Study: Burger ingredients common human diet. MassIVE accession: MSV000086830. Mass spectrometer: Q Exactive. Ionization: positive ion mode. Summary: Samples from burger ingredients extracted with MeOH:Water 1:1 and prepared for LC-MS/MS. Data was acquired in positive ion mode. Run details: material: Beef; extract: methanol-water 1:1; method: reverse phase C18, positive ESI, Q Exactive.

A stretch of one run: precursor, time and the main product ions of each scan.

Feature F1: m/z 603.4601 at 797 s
ions <- data.frame(mz = c(603.4594, 493.4260, 321.2026, 299.2224, 198.0729, 155.1430, 95.0856, 81.0703, 71.0859, 71.0495),
  i = c(999, 94, 127, 201, 79, 133, 143, 133, 109, 126))
